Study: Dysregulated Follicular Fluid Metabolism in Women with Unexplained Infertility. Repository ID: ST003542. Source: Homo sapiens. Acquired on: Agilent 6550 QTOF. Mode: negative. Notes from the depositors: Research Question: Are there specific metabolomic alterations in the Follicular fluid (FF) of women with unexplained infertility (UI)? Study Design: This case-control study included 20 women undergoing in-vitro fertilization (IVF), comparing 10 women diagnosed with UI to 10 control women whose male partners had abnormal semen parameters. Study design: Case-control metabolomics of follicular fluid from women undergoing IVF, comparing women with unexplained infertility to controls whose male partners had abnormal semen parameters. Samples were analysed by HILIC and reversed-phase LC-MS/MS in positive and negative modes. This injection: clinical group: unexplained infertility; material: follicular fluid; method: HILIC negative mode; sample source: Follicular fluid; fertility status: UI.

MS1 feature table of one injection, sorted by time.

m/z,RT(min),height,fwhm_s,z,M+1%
257.0030,11.10,7.8e2,9,-,-
304.9973,11.10,6.7e2,9,-,-
367.0006,11.10,5.4e2,24,-,-
178.8238,11.10,4.8e2,24,-,-
222.0772,11.10,3.7e2,15,-,-
250.9972,11.12,1.0e3,25,-,-
252.9913,11.12,9.6e2,11,-,-
282.9988,11.12,8.9e2,9,-,-
256.9843,11.12,8.7e2,10,-,-
210.9785,11.12,7.7e2,7,-,-
198.9544,11.12,6.1e2,35,-,-
367.0203,11.12,4.1e2,10,-,-
413.0109,11.12,3.2e2,9,-,-
270.9805,11.13,7.4e2,12,-,-
345.0879,11.13,7.0e2,29,-,-
134.0262,11.13,5.1e2,13,-,-
379.0068,11.13,3.4e2,4,-,-
273.0158,11.15,8.0e2,14,-,-
175.8287,11.15,7.4e2,36,-,-
135.0056,11.15,6.9e2,10,-,-
176.0095,11.15,5.8e2,14,-,-
655.2776,11.15,4.0e2,19,-,-
214.9929,11.17,9.2e2,39,-,-
313.0065,11.17,6.0e2,12,-,-
405.0124,11.17,6.0e2,53,-,-
371.0962,11.17,5.3e2,32,-,-
297.1543,11.17,4.3e2,6,-,-
253.1063,11.17,3.1e2,7,-,-
240.9902,11.18,9.9e2,12,-,-
284.9938,11.18,9.6e2,28,-,-
129.0182,11.18,9.6e2,48,-,-
265.1437,11.18,8.7e2,12,-,-
255.2328,11.18,8.4e2,104,-,-
332.9956,11.18,8.1e2,6,-,-
437.2901,11.18,7.6e2,24,-,-
241.0097,11.18,7.2e2,9,-,-
401.0027,11.18,6.6e2,40,-,-
146.0253,11.18,5.4e2,36,-,-
234.9917,11.20,9.0e2,12,-,-
282.0414,11.20,8.4e2,19,-,-
298.9970,11.20,7.7e2,26,-,-
371.0075,11.20,5.7e2,9,-,-
361.0068,11.20,4.4e2,11,-,-
411.0039,11.20,3.9e2,21,-,-
256.9966,11.22,1.1e3,8,-,-
208.9829,11.22,9.4e2,20,-,-
196.9858,11.22,7.0e2,9,-,-
344.9895,11.22,6.6e2,11,-,-
170.0173,11.22,5.0e2,34,-,-
114.9988,11.22,4.9e2,27,-,-
183.0308,11.22,4.4e2,13,-,-
193.9956,11.22,3.6e2,11,-,-
222.9996,11.23,1.0e3,21,-,-
252.9944,11.23,7.8e2,13,-,-
182.0534,11.23,7.5e2,25,-,-
173.9944,11.23,7.2e2,10,-,-
122.0253,11.23,4.5e2,11,-,-
381.0214,11.23,3.8e2,7,-,-
342.0064,11.23,3.4e2,11,-,-
297.0376,11.23,3.2e2,13,-,-
280.9910,11.29,1.1e3,7,-,-
223.0212,11.29,5.4e2,17,-,-
348.9911,11.29,5.0e2,16,-,-
346.2122,11.29,3.0e2,8,-,-
182.9873,11.31,7.9e2,18,-,-
137.0015,11.31,6.1e2,11,-,-
385.0018,11.31,5.1e2,23,-,-
181.9921,11.31,4.7e2,23,-,-
402.9951,11.31,3.8e2,10,-,-
292.9853,11.32,9.9e2,38,-,-
324.9928,11.32,7.7e2,22,-,-
100.0114,11.32,5.1e2,9,-,-
328.9850,11.32,5.1e2,12,-,-
149.0035,11.32,4.0e2,9,-,-
373.9025,11.32,3.2e2,12,-,-
154.9463,11.32,2.9e2,9,-,-
220.9826,11.34,1.1e3,9,-,-
326.9876,11.34,1.0e3,24,-,-
212.9991,11.34,7.8e2,12,-,-
368.9944,11.34,7.1e2,6,-,-
139.0015,11.34,5.0e2,23,-,-
312.9920,11.36,6.7e2,7,-,-
299.0132,11.36,5.8e2,7,-,-
134.0378,11.36,5.4e2,14,-,-
397.0084,11.36,4.3e2,18,-,-
358.9930,11.37,1.1e3,71,-,-
356.9978,11.37,1.0e3,26,-,-
349.0100,11.37,6.7e2,12,-,-
222.8418,11.37,5.3e2,34,-,-
371.0998,11.37,4.0e2,13,-,-
209.0023,11.39,9.2e2,49,-,-
137.0241,11.39,7.6e2,22,-,-
185.1179,11.39,6.7e2,16,-,-
135.0435,11.39,4.8e2,41,-,-
102.9992,11.39,4.2e2,40,-,-
312.1696,11.39,4.2e2,18,-,-
419.0319,11.39,3.4e2,10,-,-
345.2060,11.41,1.1e3,52,-,-
318.9965,11.41,8.6e2,34,-,-
276.9319,11.41,5.5e2,15,-,-
342.9983,11.41,5.4e2,16,-,-
151.0007,11.41,3.1e2,9,-,-
435.0841,11.42,5.7e2,40,-,-
138.8594,11.42,5.1e2,58,-,-
257.0692,11.42,3.6e2,9,-,-
156.8656,11.42,3.3e2,9,-,-
408.9864,11.42,3.2e2,10,-,-
285.0385,11.44,9.3e2,14,-,-
157.0056,11.44,6.0e2,11,-,-
135.0052,11.44,5.6e2,16,-,-
335.0380,11.44,5.3e2,21,-,-
377.0041,11.44,5.1e2,7,-,-
110.9752,11.44,3.2e2,18,-,-
331.0011,11.50,8.2e2,26,-,-
390.9975,11.50,6.9e2,27,-,-
176.0421,11.50,6.2e2,7,-,-
312.9985,11.50,5.9e2,9,-,-
163.0395,11.50,3.6e2,11,-,-
115.0398,11.50,3.0e2,19,-,-
144.9919,11.52,1.1e3,75,-,-
182.9905,11.52,9.2e2,8,-,-
310.9946,11.52,6.8e2,24,-,-
348.9925,11.52,6.5e2,9,-,-
321.0046,11.53,9.6e2,43,-,-
121.0287,11.53,8.5e2,79,-,-
296.9910,11.53,6.7e2,21,-,-
256.8191,11.53,4.8e2,7,-,-
259.9192,11.53,4.2e2,14,-,-
248.0584,11.53,3.9e2,11,-,-
260.9950,11.55,1.0e3,34,-,-
356.9964,11.55,9.6e2,5,-,-
233.0039,11.55,8.4e2,15,-,-
282.0385,11.55,8.3e2,10,-,-
339.0023,11.55,8.2e2,10,-,-
179.8394,11.55,7.2e2,29,-,-
330.9196,11.55,5.3e2,82,-,-
178.8231,11.55,4.4e2,12,-,-
409.0173,11.55,3.9e2,8,-,-
210.9739,11.57,1.0e3,26,-,-
351.0022,11.57,9.3e2,21,-,-
384.0415,11.57,7.5e2,11,-,-
190.0146,11.57,7.1e2,42,-,-
139.0023,11.57,5.8e2,22,-,-
183.0269,11.57,5.5e2,12,-,-
389.0075,11.57,5.1e2,6,-,-
137.8916,11.57,4.8e2,12,-,-
266.1506,11.57,3.5e2,11,-,-
289.0003,11.58,9.3e2,18,-,-
404.1292,11.58,8.9e2,26,-,-
234.9934,11.60,1.1e3,15,-,-
252.9913,11.60,1.0e3,25,-,-
391.0032,11.60,8.7e2,32,-,-
320.0836,11.60,6.2e2,49,-,-
465.0062,11.60,5.8e2,36,-,-
261.8137,11.60,4.7e2,32,-,-
263.8517,11.60,3.8e2,6,-,-
298.9888,11.62,9.5e2,4,-,-
265.0101,11.62,6.9e2,16,-,-
156.9928,11.62,6.3e2,22,-,-
157.8621,11.62,6.0e2,125,-,-
401.0082,11.62,5.9e2,12,-,-
159.0287,11.62,5.8e2,13,-,-
161.0034,11.62,5.7e2,12,-,-
100.0109,11.62,3.5e2,13,-,-
315.0045,11.63,1.1e3,28,-,-
324.9977,11.63,6.5e2,15,-,-
393.0014,11.63,4.5e2,13,-,-
186.8732,11.63,4.1e2,36,-,-
165.0508,11.63,3.7e2,14,-,-
422.9989,11.63,3.5e2,25,-,-
318.9928,11.69,9.9e2,19,-,-
351.1262,11.69,9.6e2,75,-,-
448.0596,11.69,9.2e2,122,1,38
293.1755,11.69,9.2e2,70,-,-
222.9966,11.69,9.1e2,40,-,-
644.2452,11.69,8.9e2,100,-,-
115.0029,11.69,4.9e2,18,-,-
193.9949,11.69,4.7e2,15,-,-
374.9957,11.69,4.3e2,11,-,-
181.9930,11.69,4.3e2,13,-,-
309.1022,11.69,4.1e2,24,-,-
132.9932,11.71,1.1e3,56,-,-
202.9932,11.71,9.4e2,53,-,-
384.0452,11.71,7.9e2,43,-,-
146.0242,11.71,7.4e2,35,-,-
253.8259,11.71,6.7e2,61,-,-
385.0184,11.71,6.6e2,9,-,-
157.0111,11.71,4.9e2,9,-,-
165.0159,11.71,4.6e2,13,-,-
231.9911,11.71,3.8e2,12,-,-
209.0034,11.74,1.0e3,16,-,-
127.0028,11.74,6.8e2,69,-,-
588.3299,11.74,5.6e2,43,-,-
206.0829,11.74,4.6e2,17,-,-
238.0498,11.74,4.3e2,21,-,-
138.0196,11.74,2.5e2,10,-,-
197.0045,11.76,9.0e2,13,-,-
352.9994,11.76,8.2e2,13,-,-
256.8224,11.76,6.8e2,7,-,-
504.3102,11.76,4.6e2,34,-,-
